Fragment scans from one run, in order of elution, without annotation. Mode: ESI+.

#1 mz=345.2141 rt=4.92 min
very strong (>60%) at m/z 120.9653.
strong (25-60%) at m/z 233.0901.
weak (<5%) at m/z 75.0141 77.9949 102.0873 219.1001 224.8496.

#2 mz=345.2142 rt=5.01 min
very strong (>60%) at m/z 120.9653 233.0896 345.2118.
medium (5-25%) at m/z 257.1725.
weak (<5%) at m/z 80.1126.

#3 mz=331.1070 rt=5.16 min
very strong (>60%) at m/z 172.9512 303.0861.
strong (25-60%) at m/z 154.9406 190.9614 285.0758.
medium (5-25%) at m/z 136.9305 308.0912 326.1026.
weak (<5%) at m/z 144.1399 195.9671.

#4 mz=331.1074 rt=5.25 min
very strong (>60%) at m/z 172.9512 285.0757 303.0860.
strong (25-60%) at m/z 154.9404 190.9615.
medium (5-25%) at m/z 136.9302 195.9660 308.0919 326.1029.
weak (<5%) at m/z 267.0647.

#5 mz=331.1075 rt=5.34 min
very strong (>60%) at m/z 172.9512 285.0757 303.0861.
strong (25-60%) at m/z 154.9405 190.9615.
medium (5-25%) at m/z 95.0852 136.9309 267.0642 308.0916 326.1012.

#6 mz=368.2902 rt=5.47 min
very strong (>60%) at m/z 98.9835.
weak (<5%) at m/z 116.9939 124.9366 140.0097 142.9471 255.0710 256.0762.

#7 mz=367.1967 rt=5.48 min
very strong (>60%) at m/z 367.1967.
strong (25-60%) at m/z 124.9367 255.0714.
medium (5-25%) at m/z 98.9835 142.9471.
weak (<5%) at m/z 100.9880 130.1329.

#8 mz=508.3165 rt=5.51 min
very strong (>60%) at m/z 473.2787.
strong (25-60%) at m/z 305.0918 361.1538 417.2168.
medium (5-25%) at m/z 251.0453 263.0456 307.1070 379.1637 459.2632.
weak (<5%) at m/z 435.2266.

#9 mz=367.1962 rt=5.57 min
very strong (>60%) at m/z 367.1964.
strong (25-60%) at m/z 124.9367 255.0717.
medium (5-25%) at m/z 98.9835 142.9471.
weak (<5%) at m/z 100.9875 125.0689 157.1484.

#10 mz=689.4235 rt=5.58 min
very strong (>60%) at m/z 367.1962.
medium (5-25%) at m/z 124.9367 255.0714.
weak (<5%) at m/z 91.8657 142.9471 280.7593 367.2439 385.2075 408.2235 467.6768.

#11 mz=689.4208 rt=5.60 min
very strong (>60%) at m/z 367.1961.
medium (5-25%) at m/z 124.9367 255.0718.
weak (<5%) at m/z 142.9466 332.6767 408.2235.

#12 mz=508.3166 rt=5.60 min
very strong (>60%) at m/z 305.0918 361.1541 473.2784.
strong (25-60%) at m/z 417.2167.
medium (5-25%) at m/z 251.0457 307.1079 363.1706 379.1664 435.2259 459.2632.

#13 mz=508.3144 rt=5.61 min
very strong (>60%) at m/z 361.1542 473.2783.
strong (25-60%) at m/z 305.0923 307.1069 417.2172.
medium (5-25%) at m/z 251.0455 363.1703 379.1664 435.2248 459.2626.

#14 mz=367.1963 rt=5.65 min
very strong (>60%) at m/z 367.1964.
strong (25-60%) at m/z 124.9367 255.0717.
medium (5-25%) at m/z 98.9835 142.9473.
weak (<5%) at m/z 100.9875 103.9596 114.8507 123.1165 255.0444.

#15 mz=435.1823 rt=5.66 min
very strong (>60%) at m/z 367.1962.
medium (5-25%) at m/z 124.9367 142.9471 255.0715.
weak (<5%) at m/z 140.1033 194.0945 203.1675 367.2433 408.2232 421.3433.

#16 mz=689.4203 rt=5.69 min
very strong (>60%) at m/z 367.1961.
medium (5-25%) at m/z 124.9367 142.9470 255.0717.
weak (<5%) at m/z 255.0967 408.2242.

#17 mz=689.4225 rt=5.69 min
very strong (>60%) at m/z 367.1961.
medium (5-25%) at m/z 124.9368 255.0715.
weak (<5%) at m/z 91.8659 142.9473 408.2234.

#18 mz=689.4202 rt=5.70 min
very strong (>60%) at m/z 367.1961.
medium (5-25%) at m/z 124.9366 255.0716.
weak (<5%) at m/z 142.9473.

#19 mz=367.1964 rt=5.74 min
very strong (>60%) at m/z 367.1968.
strong (25-60%) at m/z 124.9367 255.0717.
medium (5-25%) at m/z 98.9835 142.9472.
weak (<5%) at m/z 83.0851 100.9877 255.0443 301.7997 359.9650.

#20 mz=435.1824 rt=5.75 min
very strong (>60%) at m/z 367.1963.
medium (5-25%) at m/z 124.9366 255.0719 321.1423.
weak (<5%) at m/z 98.9839 115.0752 142.9477 367.1473 367.2431 408.2240.

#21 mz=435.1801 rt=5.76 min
very strong (>60%) at m/z 367.1962.
medium (5-25%) at m/z 115.0749 124.9366 142.9474 146.9809 255.0719 321.1417.
weak (<5%) at m/z 98.9838 109.1003 221.0536.

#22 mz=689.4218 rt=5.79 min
very strong (>60%) at m/z 367.1961.
medium (5-25%) at m/z 124.9366 142.9470 255.0714.
weak (<5%) at m/z 385.2062 408.2236.

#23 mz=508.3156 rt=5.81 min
very strong (>60%) at m/z 305.0916 307.1077 361.1541 459.2621 473.2772.
strong (25-60%) at m/z 251.0450 379.1640 403.2001 435.2256.
medium (5-25%) at m/z 417.2179.

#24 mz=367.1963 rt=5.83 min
very strong (>60%) at m/z 367.1964.
strong (25-60%) at m/z 124.9367 255.0716.
medium (5-25%) at m/z 98.9835 142.9471.
weak (<5%) at m/z 95.0850 193.8782 255.0442 255.0998 273.0783.

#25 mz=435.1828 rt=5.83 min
very strong (>60%) at m/z 367.1961.
medium (5-25%) at m/z 124.9367 142.9470 255.0715.
weak (<5%) at m/z 95.0850 105.0695 107.0847 109.1003 321.1419 408.2232.

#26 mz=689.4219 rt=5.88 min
very strong (>60%) at m/z 367.1963.
medium (5-25%) at m/z 124.9367 255.0717.
weak (<5%) at m/z 142.9471 385.2061 408.2222.

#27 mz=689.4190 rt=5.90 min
very strong (>60%) at m/z 367.1962.
medium (5-25%) at m/z 124.9367 255.0717.
weak (<5%) at m/z 142.9470 408.2229.

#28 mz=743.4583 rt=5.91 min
very strong (>60%) at m/z 421.2302.
medium (5-25%) at m/z 146.9810 321.1419.
weak (<5%) at m/z 80.0106 89.1185 91.8648 221.0535 421.2743 485.9828 586.0086.

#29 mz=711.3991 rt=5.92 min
very strong (>60%) at m/z 367.1964.
strong (25-60%) at m/z 711.4033.
medium (5-25%) at m/z 124.9367 142.9477 179.1421 255.0715.
weak (<5%) at m/z 107.0852 367.1483 367.2440 521.4268.

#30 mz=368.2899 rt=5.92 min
very strong (>60%) at m/z 98.9835.
medium (5-25%) at m/z 124.9365 142.9475 255.0722 256.0748.
weak (<5%) at m/z 100.9878 106.0935 116.9939 140.0100 171.1369.

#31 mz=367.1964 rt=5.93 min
very strong (>60%) at m/z 367.1964.
strong (25-60%) at m/z 124.9367 255.0717.
medium (5-25%) at m/z 98.9836 142.9472.
weak (<5%) at m/z 255.0993 273.0805.

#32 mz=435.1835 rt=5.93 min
very strong (>60%) at m/z 367.1963.
medium (5-25%) at m/z 124.9368 255.0719.
weak (<5%) at m/z 83.0852 91.8680 95.0849 142.9472 182.1612 385.2050 408.2227.

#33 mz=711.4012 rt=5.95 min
very strong (>60%) at m/z 367.1961.
medium (5-25%) at m/z 124.9367 142.9470 179.1418 255.0717 711.4016.
weak (<5%) at m/z 107.0848 367.1487 367.2440 408.2201.

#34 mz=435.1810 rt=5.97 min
very strong (>60%) at m/z 367.1963.
medium (5-25%) at m/z 124.9367 142.9472 255.0718.
weak (<5%) at m/z 179.1417 181.1577 408.2235.

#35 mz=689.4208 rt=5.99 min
very strong (>60%) at m/z 367.1963.
medium (5-25%) at m/z 124.9367 255.0716.
weak (<5%) at m/z 142.9472 408.2203.

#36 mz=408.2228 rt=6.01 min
very strong (>60%) at m/z 367.1963.
strong (25-60%) at m/z 124.9367.
medium (5-25%) at m/z 142.9472 255.0718.
weak (<5%) at m/z 408.2249.

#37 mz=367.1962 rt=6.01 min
very strong (>60%) at m/z 367.1965.
strong (25-60%) at m/z 124.9367 255.0717.
medium (5-25%) at m/z 98.9836 142.9472.
weak (<5%) at m/z 255.1001 273.0801.

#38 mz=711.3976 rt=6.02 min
very strong (>60%) at m/z 367.1961.
strong (25-60%) at m/z 711.4034.
medium (5-25%) at m/z 124.9367 142.9471 179.1421 255.0714.
weak (<5%) at m/z 79.0410 107.0848 260.8392 367.2430.

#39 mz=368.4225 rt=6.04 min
very strong (>60%) at m/z 368.4226.
strong (25-60%) at m/z 98.9835.
medium (5-25%) at m/z 124.9366.
weak (<5%) at m/z 100.9879 116.9939 123.1158 142.9468 171.1371 255.0718 256.0750.

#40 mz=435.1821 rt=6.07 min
very strong (>60%) at m/z 367.1962.
medium (5-25%) at m/z 124.9366 142.9472 255.0716.
weak (<5%) at m/z 408.2241.

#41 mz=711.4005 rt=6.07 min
very strong (>60%) at m/z 367.1962.
strong (25-60%) at m/z 711.4028.
medium (5-25%) at m/z 124.9366 142.9470 255.0719.
weak (<5%) at m/z 107.0849 179.1417 293.1351 367.2446.

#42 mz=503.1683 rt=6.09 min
very strong (>60%) at m/z 367.1961.
medium (5-25%) at m/z 124.9366 255.0714.
weak (<5%) at m/z 103.0381 142.9473 186.1555 367.1488 408.2245 435.1823.

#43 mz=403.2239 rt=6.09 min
very strong (>60%) at m/z 178.9704.
medium (5-25%) at m/z 129.0176 157.0126 185.0800 291.0948.
weak (<5%) at m/z 81.0444 104.9707 235.1226 349.0234 373.1833.

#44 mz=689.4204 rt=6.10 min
very strong (>60%) at m/z 367.1960.
medium (5-25%) at m/z 124.9367 255.0716.
weak (<5%) at m/z 142.9471 385.2056 408.2218.

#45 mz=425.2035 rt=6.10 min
very strong (>60%) at m/z 118.9708 425.2061.
strong (25-60%) at m/z 343.1298 351.2011 367.1958.
medium (5-25%) at m/z 108.9413 124.9368 255.0711 313.0769 381.2112.

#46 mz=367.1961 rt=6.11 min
very strong (>60%) at m/z 367.1963.
strong (25-60%) at m/z 124.9367 255.0717.
medium (5-25%) at m/z 98.9835 142.9471.
weak (<5%) at m/z 255.0992.

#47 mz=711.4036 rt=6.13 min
very strong (>60%) at m/z 367.1964.
strong (25-60%) at m/z 711.4006.
medium (5-25%) at m/z 124.9367 142.9470 255.0717.
weak (<5%) at m/z 179.1425 367.2432 371.1600 408.2221 486.1372.

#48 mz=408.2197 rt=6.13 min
very strong (>60%) at m/z 367.1961.
medium (5-25%) at m/z 124.9367 142.9471 255.0716.
weak (<5%) at m/z 385.2065 408.2223.

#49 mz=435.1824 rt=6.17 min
very strong (>60%) at m/z 367.1961.
medium (5-25%) at m/z 124.9367 142.9470 255.0715.
weak (<5%) at m/z 385.2062 408.2214.

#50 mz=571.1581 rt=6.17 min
very strong (>60%) at m/z 367.1959.
medium (5-25%) at m/z 124.9363 255.0718 435.1826.
weak (<5%) at m/z 142.9474 408.2224 471.3430 486.3635 503.1683 503.2316.

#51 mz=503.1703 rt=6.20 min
very strong (>60%) at m/z 367.1962.
medium (5-25%) at m/z 124.9368 255.0717.
weak (<5%) at m/z 142.9471 385.2065 435.1834.

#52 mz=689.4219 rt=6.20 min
very strong (>60%) at m/z 367.1962.
medium (5-25%) at m/z 124.9367 255.0718.
weak (<5%) at m/z 142.9469 385.2076 408.2217.

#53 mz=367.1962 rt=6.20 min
very strong (>60%) at m/z 367.1962.
strong (25-60%) at m/z 124.9367 255.0716.
medium (5-25%) at m/z 98.9835 142.9471.
weak (<5%) at m/z 273.0816 326.3390.

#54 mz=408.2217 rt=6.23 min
very strong (>60%) at m/z 367.1962.
strong (25-60%) at m/z 124.9367.
medium (5-25%) at m/z 142.9471 255.0716.
weak (<5%) at m/z 408.2237.

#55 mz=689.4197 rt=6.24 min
very strong (>60%) at m/z 367.1961.
medium (5-25%) at m/z 124.9366 255.0715.
weak (<5%) at m/z 91.8665 142.9471 408.2220.

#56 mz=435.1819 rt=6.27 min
very strong (>60%) at m/z 367.1962.
medium (5-25%) at m/z 124.9367 142.9469 255.0717.
weak (<5%) at m/z 408.2223.

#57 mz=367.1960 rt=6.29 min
very strong (>60%) at m/z 367.1961.
strong (25-60%) at m/z 124.9367 255.0716.
medium (5-25%) at m/z 98.9835 142.9471.
weak (<5%) at m/z 91.8660.

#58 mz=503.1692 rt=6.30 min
very strong (>60%) at m/z 367.1962.
medium (5-25%) at m/z 124.9367 255.0714.
weak (<5%) at m/z 142.9473 408.2231 435.1838.

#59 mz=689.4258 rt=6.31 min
very strong (>60%) at m/z 367.1961.
medium (5-25%) at m/z 124.9367 255.0716.
weak (<5%) at m/z 142.9470 408.2229 485.3535 641.8535.

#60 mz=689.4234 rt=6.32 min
very strong (>60%) at m/z 367.1961.
medium (5-25%) at m/z 124.9367 255.0719.
weak (<5%) at m/z 134.9806 142.9473 255.0972 408.2235 485.3579.

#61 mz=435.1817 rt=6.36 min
very strong (>60%) at m/z 367.1959.
medium (5-25%) at m/z 124.9366 142.9471 255.0715.
weak (<5%) at m/z 385.2061 408.2226.

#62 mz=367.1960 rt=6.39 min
very strong (>60%) at m/z 367.1962.
strong (25-60%) at m/z 124.9366 255.0715.
medium (5-25%) at m/z 98.9835 142.9471.

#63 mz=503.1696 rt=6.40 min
very strong (>60%) at m/z 367.1961.
medium (5-25%) at m/z 124.9367 255.0716.
weak (<5%) at m/z 142.9469 385.2070 408.2210 435.1824.

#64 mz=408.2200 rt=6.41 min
very strong (>60%) at m/z 367.1962.
medium (5-25%) at m/z 124.9367 142.9471 255.0715.
weak (<5%) at m/z 385.2053 408.2240.

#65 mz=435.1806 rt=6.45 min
very strong (>60%) at m/z 367.1961.
medium (5-25%) at m/z 124.9366 142.9472 255.0715.
weak (<5%) at m/z 385.2068 408.2225.

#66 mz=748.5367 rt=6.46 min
very strong (>60%) at m/z 705.4955.
strong (25-60%) at m/z 327.0762 453.2165 579.3558.
medium (5-25%) at m/z 85.1007.
weak (<5%) at m/z 91.8659 110.1461 309.2354 394.4118 520.6396.

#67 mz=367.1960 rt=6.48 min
very strong (>60%) at m/z 367.1963.
strong (25-60%) at m/z 124.9367 255.0716.
medium (5-25%) at m/z 98.9835 142.9471.
weak (<5%) at m/z 255.0993.

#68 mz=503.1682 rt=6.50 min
very strong (>60%) at m/z 367.1960.
medium (5-25%) at m/z 124.9366 255.0717.
weak (<5%) at m/z 103.0385 142.9470 385.2039 408.2234 435.1851.

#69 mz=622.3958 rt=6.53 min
very strong (>60%) at m/z 327.0758 579.3560.
strong (25-60%) at m/z 453.2164.
medium (5-25%) at m/z 85.1008.
weak (<5%) at m/z 136.9485 416.8264 460.3087 466.0045 474.9939 507.6948.

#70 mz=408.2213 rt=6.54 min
very strong (>60%) at m/z 367.1960.
strong (25-60%) at m/z 124.9366.
medium (5-25%) at m/z 142.9470 255.0716.
weak (<5%) at m/z 408.2245.

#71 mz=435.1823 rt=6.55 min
very strong (>60%) at m/z 367.1960.
medium (5-25%) at m/z 124.9366 142.9472 255.0713.
weak (<5%) at m/z 385.2074 408.2233.

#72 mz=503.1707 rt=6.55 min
very strong (>60%) at m/z 367.1960.
medium (5-25%) at m/z 124.9367 255.0718.
weak (<5%) at m/z 103.0385 142.9471 385.2058 408.2225 435.1826.

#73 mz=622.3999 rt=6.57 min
very strong (>60%) at m/z 327.0758 579.3561.
strong (25-60%) at m/z 453.2164.
medium (5-25%) at m/z 85.1008.
weak (<5%) at m/z 91.8655 155.1427.

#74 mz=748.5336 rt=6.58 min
very strong (>60%) at m/z 705.4962.
strong (25-60%) at m/z 327.0760 453.2147 579.3552.
medium (5-25%) at m/z 85.1006.
weak (<5%) at m/z 277.8722 472.5369 601.9510 672.0068 699.5386.

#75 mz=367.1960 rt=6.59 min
very strong (>60%) at m/z 367.1963.
strong (25-60%) at m/z 124.9367 255.0717.
medium (5-25%) at m/z 98.9835 142.9470.
weak (<5%) at m/z 255.0443 255.0998 296.0976 299.1230 326.3401.

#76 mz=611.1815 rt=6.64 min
very strong (>60%) at m/z 91.0567 355.0674 356.0681.
strong (25-60%) at m/z 167.0543 239.0934 240.0939 285.0078 286.0080 299.0596 300.0602.

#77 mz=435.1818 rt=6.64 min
very strong (>60%) at m/z 367.1963.
medium (5-25%) at m/z 124.9366 142.9470 255.0718.
weak (<5%) at m/z 385.2055 405.2067.

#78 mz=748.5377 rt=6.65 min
very strong (>60%) at m/z 705.4960.
strong (25-60%) at m/z 327.0761 453.2148 579.3561.
medium (5-25%) at m/z 85.1008.
weak (<5%) at m/z 329.1214 345.8905 497.7852 546.7961.

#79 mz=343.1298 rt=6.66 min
very strong (>60%) at m/z 343.1292.
medium (5-25%) at m/z 255.1184 264.2286 283.1508 313.1601.
weak (<5%) at m/z 78.9341 179.1885 261.9975 299.7754.

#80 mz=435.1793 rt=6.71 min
very strong (>60%) at m/z 367.1962.
medium (5-25%) at m/z 124.9367 142.9471 255.0719.
weak (<5%) at m/z 98.9837 299.1201 385.2067 408.2217.

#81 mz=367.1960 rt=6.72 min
very strong (>60%) at m/z 367.1965.
strong (25-60%) at m/z 124.9367 255.0717.
medium (5-25%) at m/z 98.9835 142.9471.
weak (<5%) at m/z 85.1005 133.9677 137.0407 212.7770 273.0835.

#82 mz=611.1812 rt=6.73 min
very strong (>60%) at m/z 91.0567 355.0675 356.0681.
strong (25-60%) at m/z 167.0542 239.0933 240.0938 285.0078 286.0081 299.0597 300.0602.

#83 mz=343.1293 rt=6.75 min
very strong (>60%) at m/z 343.1290.
medium (5-25%) at m/z 164.0329 253.1396 283.1501 313.1607.
weak (<5%) at m/z 91.8668 150.0079 239.9388 305.1714 329.8803.

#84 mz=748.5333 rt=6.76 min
very strong (>60%) at m/z 705.4958.
strong (25-60%) at m/z 327.0757 453.2156 579.3556.
medium (5-25%) at m/z 85.1007.
weak (<5%) at m/z 86.9769 251.0454 268.3008 433.9503 465.3423.

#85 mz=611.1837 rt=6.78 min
very strong (>60%) at m/z 91.0568 355.0676 356.0684.
strong (25-60%) at m/z 167.0543 239.0934 240.0942 285.0075 286.0078 299.0597 300.0602.

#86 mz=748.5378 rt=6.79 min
very strong (>60%) at m/z 327.0758 705.4956.
strong (25-60%) at m/z 453.2173 579.3565.
medium (5-25%) at m/z 85.1009.
weak (<5%) at m/z 141.9684 339.1077 359.2036 403.0835 734.6537.

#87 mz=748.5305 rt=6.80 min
very strong (>60%) at m/z 705.4957.
strong (25-60%) at m/z 327.0756 453.2158 579.3557.
medium (5-25%) at m/z 85.1005.
weak (<5%) at m/z 91.8672 210.7971 488.9194 653.4143 705.5959.

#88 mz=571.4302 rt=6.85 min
very strong (>60%) at m/z 515.3673 571.4277.
strong (25-60%) at m/z 367.1960.
medium (5-25%) at m/z 435.1814 499.3342.
weak (<5%) at m/z 255.0706 468.3648 487.3734 503.1628 514.3580.

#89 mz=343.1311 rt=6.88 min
very strong (>60%) at m/z 343.1295.
medium (5-25%) at m/z 91.8667 123.0407 283.1512 313.1594.
weak (<5%) at m/z 154.1860 302.0752 335.3252.

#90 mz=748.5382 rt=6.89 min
very strong (>60%) at m/z 705.4955.
strong (25-60%) at m/z 327.0760 453.2156 579.3564.
medium (5-25%) at m/z 85.1010.
weak (<5%) at m/z 91.8661 92.0982 327.1148 339.2362.

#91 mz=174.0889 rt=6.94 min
very strong (>60%) at m/z 174.0890.
strong (25-60%) at m/z 133.0626.
medium (5-25%) at m/z 92.0363 106.0518 111.0545.
weak (<5%) at m/z 107.0470 132.0547 147.0782 150.9744 165.0073.

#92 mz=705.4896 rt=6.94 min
very strong (>60%) at m/z 327.0764 705.4969.
strong (25-60%) at m/z 453.2162 579.3558.
medium (5-25%) at m/z 85.1008 226.9509 371.1633.
weak (<5%) at m/z 111.0753 158.0628 357.1464.

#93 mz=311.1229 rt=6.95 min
very strong (>60%) at m/z 142.9376 311.1232.
medium (5-25%) at m/z 123.0404 175.0320 237.1093 239.0509 270.2780 293.2387.
weak (<5%) at m/z 91.0021 185.9164.

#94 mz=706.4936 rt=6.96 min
very strong (>60%) at m/z 439.1993 495.2631 706.4990.
strong (25-60%) at m/z 327.0755 383.1390 551.3236 580.3607 607.3876 663.4504.
medium (5-25%) at m/z 328.0795.

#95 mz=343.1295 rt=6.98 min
very strong (>60%) at m/z 343.1294.
medium (5-25%) at m/z 91.8677 283.1495 313.1597.
weak (<5%) at m/z 81.0780 235.9975.

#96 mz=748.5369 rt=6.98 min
very strong (>60%) at m/z 705.4963.
strong (25-60%) at m/z 327.0762 453.2156 579.3556.
medium (5-25%) at m/z 85.1009.
weak (<5%) at m/z 85.0760 91.8666 327.1145 579.4410 705.3160.

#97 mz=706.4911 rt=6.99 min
very strong (>60%) at m/z 495.2628.
strong (25-60%) at m/z 383.1388 439.2005 551.3250 607.3876 663.4494.
medium (5-25%) at m/z 327.0758 328.0804 580.3586 706.4998.

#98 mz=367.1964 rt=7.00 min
very strong (>60%) at m/z 367.1966.
strong (25-60%) at m/z 124.9367 255.0716.
medium (5-25%) at m/z 98.9835 142.9470.
weak (<5%) at m/z 76.8790 179.7804 193.1684 203.9001 323.8834.

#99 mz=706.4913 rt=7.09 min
very strong (>60%) at m/z 495.2629.
strong (25-60%) at m/z 383.1384 439.2007 551.3248 607.3873 663.4496.
medium (5-25%) at m/z 327.0759.

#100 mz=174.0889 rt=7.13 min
very strong (>60%) at m/z 174.0890.
strong (25-60%) at m/z 92.0363 133.0627.
medium (5-25%) at m/z 106.0520 111.0546 147.0781 150.9744.
weak (<5%) at m/z 107.0474 132.0549 165.0074.

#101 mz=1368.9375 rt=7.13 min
very strong (>60%) at m/z 495.2631 663.4496.
strong (25-60%) at m/z 439.2010 551.3246 607.3887.
medium (5-25%) at m/z 327.0769 383.1384.
weak (<5%) at m/z 495.1886 495.3372 1248.9375.

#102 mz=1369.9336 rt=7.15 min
very strong (>60%) at m/z 495.2635 663.4502 664.4531.
strong (25-60%) at m/z 439.2015 496.2669 551.3243 552.3276 607.3875 608.3912.
medium (5-25%) at m/z 440.2054.

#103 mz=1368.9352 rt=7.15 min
very strong (>60%) at m/z 495.2632 663.4502.
strong (25-60%) at m/z 439.2009 551.3253 607.3888.
medium (5-25%) at m/z 383.1376.
weak (<5%) at m/z 91.8697 327.0764 501.1787 1133.1381.

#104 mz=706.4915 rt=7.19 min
very strong (>60%) at m/z 495.2631.
strong (25-60%) at m/z 383.1385 439.2008 551.3251 607.3876 663.4500.
medium (5-25%) at m/z 327.0763.
weak (<5%) at m/z 706.4993.

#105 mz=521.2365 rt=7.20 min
very strong (>60%) at m/z 521.2374.
strong (25-60%) at m/z 124.9367 315.0713 404.2042.
medium (5-25%) at m/z 347.1406 348.1414 403.2014 460.2669 503.2273.
weak (<5%) at m/z 291.0762.

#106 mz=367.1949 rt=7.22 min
very strong (>60%) at m/z 367.1971.
strong (25-60%) at m/z 124.9368 255.0723.
medium (5-25%) at m/z 98.9836 142.9469.
weak (<5%) at m/z 83.0853 91.8657.

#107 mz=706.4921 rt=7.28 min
very strong (>60%) at m/z 495.2629.
strong (25-60%) at m/z 383.1385 439.2007 551.3250 607.3874 663.4499.
medium (5-25%) at m/z 327.0759 706.5001.
weak (<5%) at m/z 328.0795 580.3586.

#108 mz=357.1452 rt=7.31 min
very strong (>60%) at m/z 297.0927 327.1757 357.1459.
medium (5-25%) at m/z 83.0851 148.1017 159.0644 185.0415 185.1528 237.0721 297.1663.

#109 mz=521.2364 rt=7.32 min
very strong (>60%) at m/z 521.2376.
strong (25-60%) at m/z 124.9368 315.0715 404.2042.
medium (5-25%) at m/z 292.0806 347.1382 348.1422 403.2008 460.2661 503.2268.

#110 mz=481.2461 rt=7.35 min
very strong (>60%) at m/z 481.2458.
strong (25-60%) at m/z 345.1271.
medium (5-25%) at m/z 343.1280 372.1658 413.2040.
weak (<5%) at m/z 91.8629 399.1908 413.1147.

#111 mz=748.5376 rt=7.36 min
very strong (>60%) at m/z 705.4965.
strong (25-60%) at m/z 327.0762 453.2161 579.3566.
medium (5-25%) at m/z 85.1008.
weak (<5%) at m/z 85.0755.

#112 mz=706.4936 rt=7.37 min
very strong (>60%) at m/z 495.2629.
strong (25-60%) at m/z 383.1383 439.2008 551.3251 607.3874 663.4495.
medium (5-25%) at m/z 327.0762 328.0792 580.3595 706.4991.

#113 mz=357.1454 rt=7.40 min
very strong (>60%) at m/z 297.0927 327.1766 357.1452.
medium (5-25%) at m/z 83.0852 159.0639 185.1532 237.0720 297.1649.
weak (<5%) at m/z 190.8551.

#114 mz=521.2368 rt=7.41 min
very strong (>60%) at m/z 521.2376.
strong (25-60%) at m/z 124.9368 315.0713 404.2045.
medium (5-25%) at m/z 291.0772 348.1419 385.1766 403.2004 460.2667 503.2268.

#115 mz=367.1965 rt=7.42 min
very strong (>60%) at m/z 367.1974.
strong (25-60%) at m/z 124.9367 255.0717.
medium (5-25%) at m/z 98.9835 142.9474.
weak (<5%) at m/z 83.0847 91.8670 145.8603 285.9113 299.1224.

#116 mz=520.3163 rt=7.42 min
very strong (>60%) at m/z 403.2010.
strong (25-60%) at m/z 291.0764 347.1386 459.2631.
medium (5-25%) at m/z 343.1299.
weak (<5%) at m/z 255.0756 347.0957 411.1176.

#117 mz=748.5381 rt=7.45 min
very strong (>60%) at m/z 705.4964.
strong (25-60%) at m/z 327.0760 453.2159 579.3561.
medium (5-25%) at m/z 85.1007.

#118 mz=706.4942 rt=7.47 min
very strong (>60%) at m/z 495.2630.
strong (25-60%) at m/z 327.0761 383.1383 439.2004 551.3248 607.3873 663.4502 706.4990.
medium (5-25%) at m/z 328.0796 580.3597.

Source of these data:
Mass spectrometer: Q Exactive
Study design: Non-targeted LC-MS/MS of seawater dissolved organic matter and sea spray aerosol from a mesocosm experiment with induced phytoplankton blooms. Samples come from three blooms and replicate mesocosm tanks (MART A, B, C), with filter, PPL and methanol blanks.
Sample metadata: run type: blank
Study: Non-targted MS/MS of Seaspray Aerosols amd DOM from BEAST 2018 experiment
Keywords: DOM, Seaspray, Aerosol
MassIVE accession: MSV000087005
